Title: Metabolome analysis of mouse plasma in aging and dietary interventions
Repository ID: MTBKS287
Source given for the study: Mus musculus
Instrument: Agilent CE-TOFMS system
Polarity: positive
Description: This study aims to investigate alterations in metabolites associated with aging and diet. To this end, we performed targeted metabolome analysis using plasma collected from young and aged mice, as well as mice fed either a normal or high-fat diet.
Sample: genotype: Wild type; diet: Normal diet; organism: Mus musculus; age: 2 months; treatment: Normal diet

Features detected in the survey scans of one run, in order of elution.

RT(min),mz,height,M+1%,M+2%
15.18,153.030,6.8e3,-,-
15.24,267.235,2.6e3,-,-
15.25,162.991,4.5e3,-,-
15.25,457.353,3.0e3,-,-
15.26,425.219,6.5e3,-,-
15.26,216.197,3.6e3,-,-
15.27,116.986,5.4e3,-,-
15.28,69.056,8.5e3,-,-
15.29,151.089,4.3e3,-,-
15.32,385.291,2.8e3,-,-
15.35,104.071,6.0e3,-,-
15.39,66.253,7.9e3,-,-
15.41,66.728,4.0e3,-,-
15.41,107.073,3.7e3,-,-
15.43,66.408,6.0e3,-,-
15.43,83.150,2.7e3,-,-
15.45,66.737,4.0e3,-,-
15.45,64.019,3.8e3,-,-
15.46,68.997,5.7e3,-,-
15.46,182.038,2.6e3,-,-
15.53,68.019,4.3e3,-,-
15.55,93.049,3.1e3,-,-
15.55,83.149,2.6e3,-,-
15.56,66.005,8.8e3,-,-
15.56,66.286,7.6e3,-,-
15.59,116.996,5.4e3,-,-
15.62,153.035,5.7e3,-,-
15.62,151.095,3.9e3,-,-
15.63,66.324,6.7e3,-,-
15.63,93.051,2.9e3,-,-
15.64,66.277,7.8e3,-,-
15.64,66.756,3.9e3,-,-
15.64,297.239,3.0e3,-,-
15.65,66.959,3.3e3,-,-
15.65,457.346,2.6e3,-,-
15.66,66.780,3.8e3,-,-
15.67,66.230,8.7e3,-,-
15.68,67.021,3.1e3,-,-
15.68,67.266,2.8e3,-,-
15.69,66.181,1.3e4,-,-
15.69,66.253,7.8e3,-,-
15.72,68.022,4.3e3,-,-
15.72,83.149,2.8e3,-,-
15.73,66.653,4.4e3,-,-
15.74,84.962,2.9e3,-,-
15.74,67.238,2.8e3,-,-
15.76,425.220,7.2e3,-,-
15.76,66.587,5.0e3,-,-
15.77,135.023,2.8e3,-,-
15.78,425.213,6.8e3,-,-
15.79,97.171,7.7e3,-,-
15.79,69.000,4.8e3,-,-
15.79,107.073,3.6e3,-,-
15.83,55.037,1.0e4,-,-
15.83,67.195,3.3e3,-,-
15.85,66.343,6.5e3,-,-
15.85,66.493,5.2e3,-,-
15.85,66.540,5.0e3,-,-
15.86,135.027,2.7e3,-,-
15.87,68.020,4.1e3,-,-
15.88,246.210,3.0e3,-,-
15.89,457.353,3.0e3,-,-
15.91,107.064,5.5e3,-,-
15.91,66.690,4.3e3,-,-
15.91,240.145,3.5e3,-,-
15.92,66.893,3.3e3,-,-
15.93,65.888,1.0e4,-,-
15.94,66.474,5.4e3,-,-
15.94,151.095,3.7e3,-,-
15.95,246.205,3.3e3,-,-
15.95,64.019,3.1e3,-,-
15.98,66.917,3.4e3,-,-
15.99,67.209,3.0e3,-,-
15.99,67.266,2.7e3,-,-
16.01,72.081,6.5e3,-,-
16.02,252.181,7.1e3,-,-
16.02,140.072,2.9e3,-,-
16.06,93.053,2.9e3,-,-
16.07,68.017,4.0e3,-,-
16.07,83.149,2.7e3,-,-
16.09,64.020,3.4e3,-,-
16.09,68.076,2.8e3,-,-
16.11,65.921,1.0e4,-,-
16.12,66.860,3.6e3,-,-
16.12,64.016,3.5e3,-,-
16.13,107.073,3.9e3,-,-
16.15,66.253,8.4e3,-,-
16.15,66.889,3.5e3,-,-
16.15,87.082,2.6e3,-,-
16.21,66.997,3.3e3,-,-
16.21,67.380,2.7e3,-,-
16.22,66.606,4.5e3,-,-
16.23,116.986,4.7e3,-,-
16.23,97.172,4.0e3,-,-
16.23,258.209,3.2e3,-,-
16.23,117.006,2.8e3,-,-
16.24,425.220,7.1e3,-,-
16.24,162.995,3.4e3,-,-
16.27,151.095,3.6e3,-,-
16.28,457.346,2.7e3,-,-
16.29,66.691,4.0e3,-,-
16.29,107.069,3.9e3,-,-
16.31,67.025,3.1e3,-,-
16.32,68.079,2.6e3,-,-
16.33,66.888,3.2e3,-,-
16.34,66.230,8.8e3,-,-
16.34,51.105,2.6e3,-,-
16.35,266.199,3.1e3,-,-
16.38,66.160,1.3e4,-,-
16.38,55.037,1.1e4,-,-
16.38,66.851,3.7e3,-,-
16.38,67.162,3.6e3,-,-
16.38,66.945,3.3e3,-,-
16.39,151.089,3.9e3,-,-
16.42,68.019,3.7e3,-,-
16.43,66.253,7.9e3,-,-
16.44,162.990,4.6e3,-,-
16.45,116.991,5.7e3,-,-
16.45,130.086,4.6e3,-,-
16.45,93.049,3.3e3,-,-
16.46,425.213,5.9e3,-,-
16.48,66.408,5.8e3,-,-
16.49,83.149,2.6e3,-,-
16.53,266.199,4.7e3,-,-
16.53,86.098,2.9e3,-,-
16.58,65.846,1.1e4,-,-
16.59,153.034,5.6e3,-,-
16.61,151.095,3.7e3,-,-
16.64,66.530,5.4e3,-,-
16.64,66.940,3.5e3,-,-
16.67,457.353,2.9e3,-,-
16.68,66.804,3.8e3,-,-
16.69,66.639,4.4e3,-,-
16.69,87.081,2.7e3,-,-
16.71,66.408,6.0e3,-,-
16.72,66.024,8.9e3,-,-
16.72,135.027,2.8e3,-,-
16.72,125.043,2.6e3,-,-
16.75,83.149,2.8e3,-,-
16.76,107.072,4.0e3,-,-
16.78,302.198,4.5e3,21,-
16.78,67.021,3.5e3,-,-
16.79,68.020,4.2e3,-,-
16.81,425.213,6.5e3,-,-
16.82,254.161,3.0e3,-,-
16.85,66.601,4.7e3,-,-
16.86,55.037,1.1e4,-,-
16.87,68.998,5.6e3,-,-
16.89,65.911,1.0e4,-,-
16.89,297.245,2.7e3,-,-
16.91,162.995,4.0e3,-,-
16.92,66.441,5.9e3,-,-
16.92,457.353,2.8e3,-,-
16.93,369.301,4.7e3,-,-
16.93,66.964,3.2e3,-,-
16.95,457.345,2.7e3,35,-
16.95,87.079,2.6e3,-,-
16.96,66.935,3.5e3,-,-
16.96,135.027,2.7e3,-,-
16.96,97.212,2.6e3,-,-
16.98,93.049,2.9e3,-,-
16.99,67.025,3.1e3,-,-
17.01,66.230,8.2e3,-,-
17.01,93.052,2.9e3,-,-
17.04,425.220,6.8e3,-,-
17.04,66.822,3.7e3,-,-
17.06,75.080,6.3e3,-,-
17.07,66.667,4.3e3,-,-
17.09,153.030,6.8e3,-,-
17.09,162.991,5.3e3,-,-
17.09,84.961,3.6e3,-,-
17.09,66.860,3.5e3,-,-
17.09,93.052,3.1e3,-,-
17.12,425.213,6.6e3,-,-
17.13,66.160,1.3e4,-,-
17.14,68.071,2.7e3,-,-
17.15,134.997,6.4e3,-,-
17.15,135.027,2.9e3,-,-
17.16,153.035,6.0e3,-,-
17.16,68.023,3.8e3,-,-
17.16,297.239,2.6e3,-,-
17.18,151.095,4.5e3,-,-
17.19,152.053,4.0e3,-,-
17.21,67.285,2.8e3,-,-
17.23,149.087,5.3e3,-,-
17.23,169.059,4.8e3,-,-
17.23,130.051,3.8e3,-,-
17.23,217.045,2.8e3,-,-
17.24,66.258,7.7e3,-,-
17.24,217.040,2.7e3,-,-
17.26,93.049,2.6e3,-,-
17.32,66.672,4.3e3,-,-
17.36,117.087,1.2e4,-,-
17.36,68.021,3.9e3,-,-
17.37,425.213,6.6e3,-,-
17.37,67.370,2.6e3,-,-
17.39,55.037,1.1e4,-,-
17.42,66.160,1.3e4,-,-
17.42,425.220,6.7e3,-,-
17.42,67.021,3.4e3,-,-
17.43,107.069,4.2e3,-,-
17.46,66.700,4.2e3,-,-
17.46,66.959,3.2e3,-,-
17.46,83.149,2.8e3,-,-
17.46,297.239,2.7e3,-,-
17.48,135.027,2.6e3,-,-
17.51,64.979,2.6e3,-,-
17.53,93.049,2.9e3,-,-
17.53,297.245,2.6e3,-,-
17.54,116.996,5.7e3,-,-
17.54,66.446,5.6e3,-,-
17.54,457.353,3.1e3,-,-
17.55,104.071,5.0e3,-,-
17.55,51.106,2.6e3,-,-
17.56,65.879,1.0e4,-,-
17.58,66.964,3.3e3,-,-
17.59,147.076,2.8e3,-,-
17.61,66.277,7.4e3,-,-
17.62,66.870,3.4e3,-,-
17.63,162.078,2.7e3,-,-
17.64,369.295,4.5e3,-,-
17.64,67.314,2.6e3,-,-
17.65,241.029,8.7e3,-,-
17.65,68.021,4.1e3,-,-
17.67,66.625,4.4e3,-,-
17.67,66.780,3.9e3,-,-
17.71,66.371,6.2e3,-,-
17.73,66.343,6.5e3,-,-
17.74,107.069,3.9e3,-,-
17.74,67.209,3.3e3,-,-
17.74,297.239,2.8e3,-,-
17.75,66.907,3.4e3,-,-
17.76,66.028,8.7e3,-,-
17.76,67.021,3.2e3,-,-
17.77,66.978,3.0e3,-,-
17.78,83.149,3.0e3,-,-
17.81,135.027,3.0e3,-,-
17.82,153.030,6.9e3,-,-
17.83,66.738,4.3e3,-,-
17.83,84.961,2.7e3,-,-
17.84,117.007,2.7e3,-,-
17.85,55.037,1.0e4,-,-
17.85,66.371,6.4e3,-,-
17.86,69.000,4.9e3,-,-
17.86,66.870,3.4e3,-,-
17.87,425.213,6.8e3,-,-
17.89,65.958,9.4e3,-,-
17.95,65.822,1.2e4,-,-
17.95,376.235,5.0e3,30,-
17.98,67.233,2.9e3,-,-
17.99,67.257,3.0e3,-,-
18.01,182.033,3.4e3,-,-
18.02,66.427,5.8e3,-,-
18.02,68.021,4.0e3,-,-
18.02,93.052,2.9e3,-,-
18.03,135.023,2.8e3,-,-
18.03,117.010,2.7e3,-,-
18.04,65.977,9.3e3,-,-
18.07,66.700,4.2e3,-,-
18.08,66.029,8.8e3,-,-
18.08,107.069,3.5e3,-,-
18.09,288.264,6.5e3,-,-
18.12,66.955,3.2e3,-,-
18.14,66.000,8.8e3,-,-
18.14,140.071,7.0e3,-,-
18.15,257.148,9.0e3,-,-
18.15,274.163,5.9e3,-,-
18.15,69.000,4.9e3,-,-
18.16,93.049,3.0e3,-,-
18.22,66.418,6.1e3,-,-
18.22,66.653,4.6e3,-,-
18.24,107.073,3.7e3,-,-
18.25,67.021,3.4e3,-,-
18.25,135.023,2.7e3,-,-
18.26,66.324,6.8e3,-,-
18.26,68.997,5.3e3,-,-
18.26,117.006,3.2e3,-,-
18.27,116.986,4.4e3,-,-
18.32,165.063,4.7e3,-,-
18.32,66.662,4.3e3,-,-
18.32,68.015,4.0e3,-,-
18.32,175.109,3.0e3,-,-
18.33,66.160,1.3e4,-,-
18.33,69.000,4.8e3,-,-
18.34,134.997,4.8e3,-,-
18.36,67.025,3.3e3,-,-
18.37,66.029,8.7e3,-,-
18.38,425.220,6.5e3,28,-
18.38,66.973,3.3e3,-,-
18.38,182.038,2.7e3,-,-
18.41,117.009,2.6e3,-,-
18.43,66.455,5.8e3,-,-
18.45,425.213,6.4e3,-,-
18.45,66.437,5.7e3,-,-
18.45,107.069,3.9e3,-,-
18.47,93.052,3.1e3,-,-
18.47,125.039,2.8e3,-,-
18.48,55.037,1.1e4,-,-
18.51,66.253,7.7e3,-,-
18.51,151.088,3.9e3,-,-
18.53,68.996,5.5e3,-,-
18.53,134.997,4.8e3,-,-
18.53,84.962,2.8e3,-,-
18.54,66.559,5.1e3,-,-
18.54,251.073,3.4e3,-,-
18.54,135.027,2.6e3,-,-
18.55,66.841,3.5e3,-,-
18.55,87.080,3.0e3,-,-
18.56,66.230,8.3e3,-,-
18.56,68.020,4.0e3,-,-
18.57,134.045,4.9e3,-,-
18.58,116.986,5.5e3,-,-
18.58,107.072,3.5e3,-,-
18.59,151.095,3.9e3,-,-
18.59,67.398,2.6e3,-,-
18.61,144.104,8.1e3,-,-
18.61,385.291,3.0e3,-,-
18.61,182.044,2.9e3,-,-
18.62,153.030,6.5e3,-,-
18.62,151.088,4.2e3,-,-
18.64,118.087,2.9e3,-,-
18.64,297.239,2.7e3,-,-
18.64,67.361,2.6e3,-,-
18.65,425.213,7.1e3,-,-
18.68,97.170,3.8e3,-,-
18.69,66.029,8.5e3,-,-
18.69,66.592,4.6e3,-,-
18.71,68.021,3.8e3,-,-
18.71,107.072,3.6e3,-,-
18.73,64.017,4.0e3,-,-
18.73,135.023,2.8e3,-,-
18.75,97.173,4.0e3,-,-
18.76,182.033,3.2e3,-,-
18.76,68.072,2.8e3,-,-
18.76,297.246,2.8e3,-,-
18.77,427.100,4.8e3,20,15
18.78,214.051,1.1e4,13,-
18.78,427.093,4.3e3,-,-
18.78,68.024,3.7e3,-,-
18.79,116.986,5.2e3,-,-
18.81,66.314,6.9e3,-,-
18.81,68.997,5.3e3,-,-
18.82,66.484,5.4e3,-,-
18.85,65.865,1.1e4,-,-
18.85,64.019,3.3e3,-,-
18.85,83.149,2.9e3,-,-
18.86,107.069,3.9e3,-,-
18.86,66.926,3.5e3,-,-
18.87,66.804,3.7e3,-,-
18.88,66.903,3.3e3,-,-
18.94,151.095,4.1e3,-,-
18.94,67.280,2.8e3,-,-
18.95,66.181,1.3e4,-,-
18.95,182.033,3.1e3,-,-
18.98,158.106,4.6e3,-,-
18.98,67.276,2.7e3,-,-
18.99,67.314,2.6e3,-,-
19.01,66.738,3.9e3,-,-
19.01,66.935,3.5e3,-,-
19.04,425.220,6.4e3,-,-
19.05,66.775,3.9e3,-,-
19.05,107.073,3.6e3,-,-
19.08,182.033,3.0e3,-,-
19.11,107.069,3.9e3,-,-
19.13,135.027,2.8e3,-,-
19.14,425.213,7.0e3,-,-
19.14,68.017,4.4e3,-,-
19.14,83.149,2.6e3,-,-
19.15,66.160,1.3e4,-,-
19.15,66.206,9.9e3,-,-
19.16,66.230,8.2e3,-,-
19.16,165.063,4.6e3,-,-
19.17,55.037,1.1e4,-,-
19.19,385.291,2.6e3,-,-
19.21,66.841,3.6e3,-,-
19.23,107.073,3.6e3,-,-
19.23,67.223,3.0e3,-,-
19.24,66.343,6.3e3,-,-
19.24,75.080,6.2e3,-,-
19.24,151.089,3.9e3,-,-
19.24,66.785,3.7e3,-,-
19.24,297.239,3.2e3,-,-
19.25,183.211,2.6e3,-,-
19.26,64.018,4.2e3,-,-
19.26,93.052,3.0e3,-,-
19.29,204.032,3.3e3,-,-
19.31,68.021,4.0e3,-,-
19.32,165.013,2.6e3,-,-
19.33,65.977,9.2e3,-,-
19.39,66.380,6.4e3,-,-
19.39,134.997,6.2e3,-,-
19.39,97.202,2.7e3,-,-
19.43,66.229,8.7e3,-,-
19.46,67.228,3.0e3,-,-
19.47,65.799,1.2e4,-,-
19.47,66.024,9.0e3,-,-
19.47,107.072,3.5e3,-,-
19.48,132.066,8.1e3,-,-
19.49,135.002,6.9e3,-,-
19.49,153.030,6.5e3,-,-
